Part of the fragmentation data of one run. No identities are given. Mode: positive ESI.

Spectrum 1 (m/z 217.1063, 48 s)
#mass	RA
81.0690	181
97.0659	149
120.0809	121
129.9698	65
133.9298	157
172.9471	105
176.9890	149
192.1194	145
193.0393	113
194.9342	133
199.1157	141
204.8855	73
210.2060	210
217.1061	1000

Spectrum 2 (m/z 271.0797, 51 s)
#mass	RA
111.0700	103
139.9895	108
152.0973	147
184.1357	99
202.0116	181
225.0324	138
229.2398	95
237.9338	103
238.9182	116
244.9181	138
249.0007	134
250.9100	138
269.1289	172
271.0781	1000

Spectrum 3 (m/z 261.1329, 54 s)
#mass	RA
78.9821	57
84.0804	82
84.9610	101
109.0659	76
145.0792	93
172.9731	71
187.9884	57
208.2494	93
215.9332	60
216.9285	60
252.9119	95
259.1164	82
261.1328	1000

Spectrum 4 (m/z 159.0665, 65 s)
#mass	RA
90.9478	143
113.9645	150
114.9736	340
121.0518	66
125.0061	129
128.9528	182
131.9769	126
132.9785	104
135.0251	66
143.0746	135
146.9596	322
153.9560	286
156.0352	107
159.0664	1000

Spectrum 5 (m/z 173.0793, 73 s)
#mass	RA
84.9612	125
98.9833	170
116.9861	147
126.9721	143
126.9985	156
132.0040	259
132.9588	143
148.9850	299
149.9388	647
149.9605	183
150.0195	237
160.0362	188
167.9525	272
173.0785	1000

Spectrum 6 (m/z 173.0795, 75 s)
#mass	RA
90.9021	95
104.0070	99
111.9885	156
114.0233	124
120.9790	194
131.9312	99
132.9349	102
132.9543	148
136.0424	120
149.9533	113
150.9606	117
154.9408	99
167.9600	110
173.0782	1000

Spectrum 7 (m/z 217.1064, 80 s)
#mass	RA
83.0825	66
95.0480	88
99.0435	88
101.0593	93
110.0982	47
155.0898	108
155.9779	56
166.9783	59
173.0797	66
174.0842	61
174.1867	130
192.9733	91
214.9316	69
217.1043	1000

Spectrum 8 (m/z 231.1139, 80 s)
#mass	RA
101.9333	104
141.0703	101
146.9705	107
154.0644	113
158.0977	1000
168.0794	144
178.9866	101
187.1252	165
188.0749	168
189.0775	125
212.9204	104
212.9625	125
214.0912	373
231.1161	795

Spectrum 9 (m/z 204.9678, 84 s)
#mass	RA
84.0806	1000
91.0552	776
116.0753	149
116.9750	173
117.0674	133
118.9768	137
134.0984	157
142.0847	294
169.0932	118
170.9569	114
181.1179	133
181.9488	212
189.9532	118
196.1710	235

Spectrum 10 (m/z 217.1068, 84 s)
#mass	RA
92.9022	73
112.9635	99
121.0976	47
123.0876	94
127.0776	102
127.9560	111
151.9419	64
155.0745	181
166.9827	91
169.9517	70
173.0818	143
193.0045	96
217.1060	1000

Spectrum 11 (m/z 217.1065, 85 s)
#mass	RA
82.0126	144
92.9063	81
97.0617	90
120.9101	59
133.9216	93
136.1226	68
152.8624	71
155.0733	161
160.0296	56
162.9855	66
174.9508	59
192.9541	78
217.1063	1000

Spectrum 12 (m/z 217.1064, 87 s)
#mass	RA
83.0481	186
136.0871	142
144.9798	130
150.9698	103
151.9406	150
156.0762	150
159.0644	107
165.9984	134
173.0819	119
193.9430	142
198.1819	138
204.9492	119
215.0960	83
217.1062	1000

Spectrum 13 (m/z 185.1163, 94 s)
#mass	RA
97.9682	126
98.9724	124
101.9512	126
113.9678	109
114.9700	142
115.9791	98
116.9750	150
117.9811	255
131.9753	229
159.9693	159
162.0520	96
178.9880	159
181.9516	100
185.1157	1000

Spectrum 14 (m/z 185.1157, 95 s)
#mass	RA
97.9688	229
98.9694	83
108.9592	109
116.9712	384
117.9803	157
126.9658	92
128.9399	81
131.9762	133
132.9689	199
135.9934	127
139.9311	81
159.9698	159
160.9759	83
185.1161	1000

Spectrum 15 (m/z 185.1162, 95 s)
#mass	RA
98.9714	142
113.9627	139
114.9661	272
116.9748	130
117.9809	364
131.9739	180
132.9764	196
142.9671	136
143.9594	415
159.9717	203
160.9698	291
161.9703	212
179.9836	133
185.1154	1000

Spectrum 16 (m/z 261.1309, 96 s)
#mass	RA
100.9694	486
137.9681	892
143.9698	568
159.8114	378
195.9565	675
207.1049	892
210.0014	892
220.8785	486
236.8906	784
236.9129	1000
237.9638	919

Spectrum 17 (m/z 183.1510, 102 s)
#mass	RA
85.0641	43
90.9482	27
97.9695	165
113.9646	230
115.9818	22
131.9741	159
132.9745	33
141.9594	193
156.1401	1000
157.1468	35
159.9702	415
161.9773	22
177.9791	131
183.1504	424

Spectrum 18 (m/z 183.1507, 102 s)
#mass	RA
85.0662	64
97.9697	173
113.9644	209
115.9813	28
131.9745	183
141.9593	176
149.9840	32
156.1397	1000
157.1401	46
159.9709	459
160.9722	22
161.9724	14
177.9807	87
183.1504	334

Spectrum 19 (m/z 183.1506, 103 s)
#mass	RA
85.0655	42
90.9466	12
97.9688	164
113.9637	166
115.9792	83
131.9756	158
132.9775	17
136.9550	17
141.9598	92
156.1392	1000
157.1421	15
159.9697	385
177.9814	89
183.1505	326

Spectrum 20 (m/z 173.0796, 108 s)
#mass	RA
83.0872	348
84.9593	303
89.9372	303
90.9044	315
113.0592	315
116.0057	640
125.9595	393
126.9973	506
132.0024	315
134.0731	247
150.0181	281
154.0735	506
155.9881	404
161.0851	1000

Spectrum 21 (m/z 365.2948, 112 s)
#mass	RA
107.0842	79
123.1183	53
128.9876	64
135.0091	78
150.0944	66
156.1372	263
183.1497	1000
187.0426	66
280.1253	70
319.1574	59
324.9938	74
351.1704	59
357.2238	100
363.1737	83

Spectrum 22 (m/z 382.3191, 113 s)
#mass	RA
153.0521	54
156.1382	517
160.9913	47
183.1494	1000
190.9955	50
197.8168	65
230.1033	143
248.1150	47
269.1278	68
293.6899	61
305.0321	47
316.8826	57
335.1701	95
349.2226	54

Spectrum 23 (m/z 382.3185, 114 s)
#mass	RA
136.9304	56
156.1382	669
175.9912	52
177.0292	48
183.1139	52
183.1507	1000
184.1532	93
226.9048	55
227.0509	58
287.8716	48
313.2092	54
331.2083	102
342.9243	84
352.8383	51

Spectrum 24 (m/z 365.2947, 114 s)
#mass	RA
85.0648	62
100.0765	91
102.0911	64
114.0932	75
140.9971	77
152.9977	83
156.1397	665
180.9986	81
183.0789	75
183.1514	1000
184.1555	128
242.9743	66
335.1862	62
355.0795	64

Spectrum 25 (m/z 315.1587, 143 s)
#mass	RA
89.0572	58
133.0891	94
145.0145	69
161.0634	108
163.0281	128
174.0722	93
207.0533	97
233.0642	85
251.0815	107
263.1984	55
277.0990	101
293.1512	84
295.8906	59
315.1587	1000

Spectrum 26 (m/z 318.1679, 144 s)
#mass	RA
89.0601	277
133.0859	118
134.0882	67
147.0954	86
153.0674	78
169.1048	76
176.0441	67
192.9839	86
207.0618	67
241.1435	86
246.1528	69
316.1440	107
316.1732	113
318.1662	1000

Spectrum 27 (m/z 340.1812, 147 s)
#mass	RA
80.0552	81
87.0428	104
89.0600	1000
102.0686	180
111.0731	42
124.0803	123
133.0874	526
134.0881	55
146.0912	39
155.0981	96
167.0196	35
177.1154	216
338.1667	58
340.1805	908

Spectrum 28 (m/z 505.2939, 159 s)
#mass	RA
89.0596	1000
102.0685	147
107.0716	217
133.0871	858
144.0777	521
155.1008	132
166.0911	250
175.0952	107
177.1143	485
178.1155	105
188.1047	294
199.1277	137
283.1801	135
503.2653	169

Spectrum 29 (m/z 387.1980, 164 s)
#mass	RA
109.0665	34
133.0860	39
136.0673	51
152.0750	39
163.0318	31
202.1113	40
215.1439	36
221.1475	37
223.0997	41
333.1444	41
349.0970	33
355.1179	44
385.6756	33
387.1997	1000

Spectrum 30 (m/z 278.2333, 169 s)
#mass	RA
132.1002	229
139.1118	126
145.0462	119
186.1876	182
191.0703	179
200.1399	162
214.1800	146
230.2122	142
232.1352	113
234.0655	152
235.1484	109
259.1490	113
261.1219	129
278.2371	1000

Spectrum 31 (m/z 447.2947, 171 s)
#mass	RA
105.0710	26
154.0476	46
165.0692	28
181.0688	32
198.0702	34
267.0667	53
303.0990	29
321.0728	46
428.1319	527
429.1368	89
445.1530	87
445.2342	56
445.2769	174
447.2932	1000

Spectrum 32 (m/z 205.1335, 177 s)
#mass	RA
87.0422	500
121.1034	679
134.9970	482
139.9957	286
144.0563	304
144.0810	786
151.0788	482
174.1858	446
178.1161	518
178.1309	1000

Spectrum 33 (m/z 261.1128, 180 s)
#mass	RA
87.0235	146
88.0727	183
117.0719	96
123.1270	206
133.0183	286
156.1344	56
159.9704	116
193.0649	66
214.2080	183
232.1926	116
243.2118	93
259.1180	123
259.1941	47
261.1122	1000

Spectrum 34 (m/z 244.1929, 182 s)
#mass	RA
81.0732	77
115.0744	113
116.9662	71
118.9905	116
154.0022	87
181.1707	180
199.1266	100
201.1599	151
208.1746	158
212.0897	103
217.0907	80
225.1499	74
226.1820	1000
227.1632	84

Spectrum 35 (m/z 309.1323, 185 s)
#mass	RA
84.0810	82
105.0705	80
119.0838	67
167.0807	67
198.1509	73
236.2021	62
242.1153	71
247.1313	69
263.1592	62
276.1143	108
289.0762	67
290.1882	62
307.1807	62
309.1307	1000

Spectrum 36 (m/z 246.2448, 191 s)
#mass	RA
88.0720	29
102.0955	21
106.0877	89
115.9957	25
156.1771	17
170.0526	21
179.0151	17
184.1703	238
207.1212	25
218.2100	28
219.2205	26
228.2358	69
229.0190	18
246.2434	1000

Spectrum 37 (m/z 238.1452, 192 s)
#mass	RA
99.0379	19
109.0630	41
109.1004	32
119.0865	32
136.1153	111
137.1007	29
148.0774	97
150.1290	33
151.0976	26
178.1247	738
179.0492	35
179.1299	101
219.1071	23
238.1471	1000

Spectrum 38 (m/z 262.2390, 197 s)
#mass	RA
89.0808	31
98.9806	43
116.9858	48
119.0903	38
124.1135	33
134.9571	32
187.0836	32
202.1067	31
214.2176	442
219.1331	48
219.1750	31
243.1372	25
244.1680	35
262.2394	1000

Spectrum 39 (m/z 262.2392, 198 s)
#mass	RA
81.0677	65
88.0752	148
122.0773	46
122.0930	58
156.0318	32
165.0051	47
182.1936	47
187.1523	58
214.2192	523
215.2173	46
244.2247	44
258.1063	47
262.2397	1000

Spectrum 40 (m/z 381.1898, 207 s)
#mass	RA
93.0726	90
95.0824	72
133.1031	92
135.1203	74
179.1451	133
219.1369	82
239.1714	72
276.0288	86
277.0196	82
322.1526	82
322.1780	102
361.2856	177
362.2889	185
381.1915	1000

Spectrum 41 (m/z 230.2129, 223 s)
#mass	RA
97.0988	10
121.0961	8
131.0893	18
180.0171	15
184.2087	26
196.2245	8
200.9310	10
202.2190	581
203.2288	23
211.1284	14
212.2022	215
213.2046	30
218.8884	10
230.2131	1000

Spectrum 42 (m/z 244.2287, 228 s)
#mass	RA
87.0492	69
123.1151	141
133.1023	51
141.9804	70
183.1548	222
184.2090	107
197.1898	29
198.1886	74
202.2187	914
203.2242	146
226.2216	150
226.2787	34
244.2292	1000

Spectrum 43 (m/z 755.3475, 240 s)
#mass	RA
95.0848	49
121.1007	39
133.0855	48
171.1172	42
197.1353	46
253.1958	109
254.1985	36
455.2433	38
515.2673	70
575.2793	58
635.3055	40
753.3669	229
753.4979	1000
755.3454	884

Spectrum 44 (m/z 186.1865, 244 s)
#mass	RA
85.1018	36
95.0469	50
97.1038	59
116.9720	50
117.9813	159
118.9463	145
118.9775	75
155.0916	41
161.9246	55
161.9707	84
163.9447	127
167.1440	66
179.9823	39
186.1869	1000

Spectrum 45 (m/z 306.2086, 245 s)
#mass	RA
167.1250	29
170.0656	25
173.0842	87
186.0923	49
186.1266	59
188.1067	49
199.1765	26
201.1151	37
214.1243	77
229.1478	415
230.1524	44
244.1712	1000
245.1741	222
306.2086	693

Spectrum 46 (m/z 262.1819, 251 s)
#mass	RA
81.0723	91
131.9773	112
146.0730	143
158.0938	98
173.0921	261
186.0936	101
201.1148	115
214.1213	195
218.0119	118
229.1494	986
243.0910	118
244.1705	833
254.0836	105
262.1822	1000

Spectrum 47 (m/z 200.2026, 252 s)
#mass	RA
86.0614	14
88.0755	41
107.0877	11
109.1045	12
116.1102	16
126.1015	16
153.0056	14
165.0914	49
168.0821	20
172.0957	12
177.0827	16
186.0918	136
191.0385	14
200.2024	1000

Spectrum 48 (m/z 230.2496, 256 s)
#mass	RA
139.0536	118
182.9569	35
190.1021	105
202.1344	80
206.9782	76
212.2352	89
230.2506	1000

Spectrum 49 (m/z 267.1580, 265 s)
#mass	RA
98.9817	128
133.0604	62
133.0897	62
136.0645	106
141.1271	74
207.0240	54
210.9292	119
242.8853	54
248.2582	91
267.1597	1000

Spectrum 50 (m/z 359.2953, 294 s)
#mass	RA
83.0849	277
95.0858	1000
109.1012	240
119.0857	401
121.1028	342
135.1163	623
149.1320	380
161.1331	346
163.1486	315
164.1498	240
177.1658	339
203.1842	360
209.1540	435
341.2868	295

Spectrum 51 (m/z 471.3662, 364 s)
#mass	RA
469.3154	103
471.3665	1000

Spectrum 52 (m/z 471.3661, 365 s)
#mass	RA
469.3135	273
471.3657	1000

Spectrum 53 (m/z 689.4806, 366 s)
#mass	RA
89.0611	10
133.0836	12
177.1108	9
221.1406	6
297.2809	26
298.2850	18
299.2863	6
419.2221	16
689.4794	1000

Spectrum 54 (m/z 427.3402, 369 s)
#mass	RA
425.2866	102
427.3403	1000

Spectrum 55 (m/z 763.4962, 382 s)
#mass	RA
105.0439	11
121.1030	16
187.1470	11
199.1313	11
283.2733	11
311.2946	232
407.1842	15
451.2173	17
645.4245	11
703.5042	49
704.5034	16
761.3859	14
761.5012	1000
763.4965	866

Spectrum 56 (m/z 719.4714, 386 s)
#mass	RA
89.0576	15
95.0837	16
133.0852	13
183.1165	12
311.2967	254
355.2958	14
407.1906	23
433.2078	12
451.2129	23
562.3553	17
659.4720	80
660.4694	36
717.4758	999
719.4720	1000

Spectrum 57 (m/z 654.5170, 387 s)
#mass	RA
89.0598	44
103.0384	21
133.0879	52
177.1122	33
311.2962	1000
312.2997	202
313.3027	22
443.3764	12
637.4910	60
638.4937	23
654.5155	68

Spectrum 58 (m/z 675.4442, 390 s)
#mass	RA
86.0591	13
117.0976	10
175.1304	11
275.1094	9
311.2938	88
363.1633	24
389.1746	15
405.3089	9
407.1878	11
602.4120	9
615.4426	35
616.4438	13
673.4495	727
675.4453	1000

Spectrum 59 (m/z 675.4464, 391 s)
#mass	RA
86.0615	20
89.0604	14
91.0541	14
131.0701	18
149.1329	13
173.0922	12
311.2928	57
319.1342	27
389.1739	12
407.1930	30
615.4518	20
617.4625	13
673.4499	529
675.4461	1000

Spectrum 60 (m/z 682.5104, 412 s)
#mass	RA
109.1020	17
117.0919	24
121.1032	14
131.0873	26
133.0865	32
177.1133	23
311.2963	1000
312.2996	172
313.2991	32
538.5131	23
539.5218	21
637.4880	27
641.4584	22
682.5125	336

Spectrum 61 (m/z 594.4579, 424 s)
#mass	RA
95.0878	29
177.1102	13
249.1342	13
283.1764	10
311.2954	1000
312.2991	240
313.3029	33
355.3204	13
549.4269	11
553.4092	17
591.3899	16
594.4553	73

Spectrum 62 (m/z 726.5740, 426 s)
#mass	RA
89.0597	49
133.0861	52
177.1161	22
221.1403	14
311.2943	16
339.3280	1000
340.3321	221
341.3319	33
383.3551	15
663.4882	18
709.5549	82
710.5464	31
723.5001	38
726.5760	180

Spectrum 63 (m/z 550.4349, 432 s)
#mass	RA
87.0443	13
97.1009	14
117.0937	14
133.0824	16
225.1301	28
311.2974	1000
312.2988	186
313.3074	14
338.2604	18
439.3235	16
505.4222	19
506.4151	17
509.3894	13
550.4350	32

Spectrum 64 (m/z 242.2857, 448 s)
#mass	RA
200.9811	170
223.1687	55
242.2858	1000

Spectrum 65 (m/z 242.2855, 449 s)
#mass	RA
85.1060	159
123.2766	47
242.2881	1000

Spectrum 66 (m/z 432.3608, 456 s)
#mass	RA
98.9840	376
116.9928	61
135.0818	95
151.0763	186
152.0838	116
164.0838	282
189.0925	115
191.1073	1000
192.1119	160
203.1079	57
311.2966	468
312.2993	96
414.3451	93
432.3590	353

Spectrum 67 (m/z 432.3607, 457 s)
#mass	RA
98.9842	263
116.9947	36
151.0762	133
152.0836	167
164.0850	265
189.0918	124
190.1000	53
191.1082	1000
192.1107	73
311.2953	285
312.3001	74
414.3504	110
430.3760	56
432.3583	321

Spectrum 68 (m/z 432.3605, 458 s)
#mass	RA
98.9842	311
135.0806	47
151.0759	112
152.0835	137
164.0837	281
189.0919	66
190.0976	41
191.1080	1000
192.1108	101
203.1085	43
311.2959	162
414.3492	68
430.3721	45
432.3601	415

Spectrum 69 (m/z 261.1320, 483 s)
#mass	RA
260.1245	209
261.0922	44
261.1317	1000
261.2524	56

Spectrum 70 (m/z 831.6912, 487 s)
#mass	RA
81.0713	11
83.0867	10
156.1040	10
283.2653	881
284.2691	151
285.2690	33
311.2961	1000
312.3006	168
313.3009	19

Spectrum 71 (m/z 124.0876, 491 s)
#mass	RA
84.0461	176
124.0871	1000

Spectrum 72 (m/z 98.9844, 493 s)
#mass	RA
98.9848	1000

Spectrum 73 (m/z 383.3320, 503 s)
#mass	RA
83.0870	191
97.0668	159
109.0624	244
111.0749	138
121.0626	155
123.1175	92
125.1364	80
129.0667	99
183.1158	85
187.1451	191
255.2252	82
273.2284	101
301.3015	80
383.3340	1000

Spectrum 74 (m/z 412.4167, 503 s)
#mass	RA
123.0860	162
135.0853	115
144.1087	139
151.0743	544
177.0905	142
187.1529	125
191.1163	162
234.2344	118
287.2377	139
311.2791	115
352.3638	125
410.3441	122
410.3865	236
412.4178	1000

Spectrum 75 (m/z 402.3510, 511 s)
#mass	RA
81.0717	22
109.0650	20
121.0667	18
136.0536	67
137.0601	291
138.0677	114
150.0671	40
151.0750	23
163.0766	65
164.0824	21
177.0930	123
178.0962	20
191.1076	19
402.3506	1000

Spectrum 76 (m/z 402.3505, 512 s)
#mass	RA
109.0648	15
121.0654	27
123.0450	13
136.0522	59
137.0606	240
138.0661	49
149.0593	12
150.0712	38
163.0764	39
177.0925	203
178.0986	23
191.1064	18
205.1244	12
402.3500	1000

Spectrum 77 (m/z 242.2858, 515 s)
#mass	RA
85.0672	47
85.1019	47
114.0898	103
242.2861	1000

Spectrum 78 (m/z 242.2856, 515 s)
#mass	RA
85.0981	56
99.1189	95
226.1915	86
242.2859	1000

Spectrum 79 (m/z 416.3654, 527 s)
#mass	RA
121.0663	45
123.0818	128
135.0814	48
137.0623	79
150.0685	114
151.0759	1000
152.0807	122
159.0814	45
164.0821	48
177.0910	117
178.0950	33
191.1069	228
205.1271	94
416.3675	804

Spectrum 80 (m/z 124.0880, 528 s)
#mass	RA
83.0582	94
96.0545	86
107.0709	75
124.0871	1000

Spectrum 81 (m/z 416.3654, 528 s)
#mass	RA
95.0855	36
121.0683	22
122.0731	27
123.0801	53
149.0977	28
150.0690	141
151.0762	1000
152.0816	121
177.0917	105
191.1104	161
205.1244	82
206.1318	18
219.1401	37
416.3675	951

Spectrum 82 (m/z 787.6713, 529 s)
#mass	RA
117.0934	13
175.1358	20
283.2650	986
284.2697	185
285.2695	16
311.2963	1000
312.3004	203
313.3045	32
784.5985	15

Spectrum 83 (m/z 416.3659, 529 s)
#mass	RA
122.0736	27
123.0817	34
135.0809	14
150.0687	76
151.0759	624
152.0821	56
164.0829	17
165.0924	18
177.0915	48
187.1156	15
191.1078	145
205.1233	60
219.1352	13
416.3665	1000

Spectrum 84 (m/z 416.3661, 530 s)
#mass	RA
95.0871	18
107.0493	19
121.0645	14
122.0709	18
123.0808	52
137.0593	13
150.0678	97
151.0759	659
152.0798	79
165.0876	14
177.0928	74
191.1076	130
205.1241	36
416.3666	1000

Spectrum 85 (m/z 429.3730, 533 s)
#mass	RA
83.0870	56
117.0696	57
149.1005	77
163.1145	70
165.0919	819
166.0943	73
177.0932	52
187.1116	53
191.1084	65
205.1266	177
215.1469	60
275.2058	52
427.3887	82
429.3755	1000

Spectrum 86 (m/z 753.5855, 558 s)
#mass	RA
218.1354	10
251.0494	11
255.2340	18
283.2653	23
284.2672	25
311.2840	10
495.2610	9
709.3855	44
710.3876	42
711.3831	17
712.3734	9
751.4080	11
751.6053	22
753.5865	1000

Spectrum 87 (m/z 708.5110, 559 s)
#mass	RA
251.0448	106
327.0798	498
328.0897	72
383.1400	108
439.2043	469
440.2144	151
495.2634	1000
496.2760	130
551.3395	114
607.3909	218
608.3956	82
663.4558	967
664.4604	647
708.5049	164

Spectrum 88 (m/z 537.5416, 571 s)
#mass	RA
102.1249	23
133.0990	20
174.1363	29
182.8111	35
254.2626	21
281.2975	298
282.2815	1000
283.2867	241
299.3082	587
300.3014	38
310.3113	54
319.3448	24
327.3423	20
537.5363	344

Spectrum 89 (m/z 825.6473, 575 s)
#mass	RA
87.0441	8
110.1070	8
283.2656	40
284.2704	19
311.2931	10
484.3198	7
567.2900	8
734.3932	7
784.7042	6
821.5641	7
821.6843	27
823.5299	6
823.6628	15
825.6455	1000

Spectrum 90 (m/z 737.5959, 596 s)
#mass	RA
111.1198	6
255.2580	7
283.2664	17
309.2860	8
312.2995	7
453.3140	5
481.3598	8
499.3759	6
735.4857	6
737.5948	1000

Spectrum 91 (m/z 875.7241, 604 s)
#mass	RA
133.0877	14
283.2644	983
284.2675	166
285.2691	22
311.2962	1000
312.2993	197
313.2979	22
327.2980	10
355.3239	23
443.3780	12

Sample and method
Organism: Homo sapiens
MS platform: maXis
Sample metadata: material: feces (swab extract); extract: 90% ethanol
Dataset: AMG 500 09202016
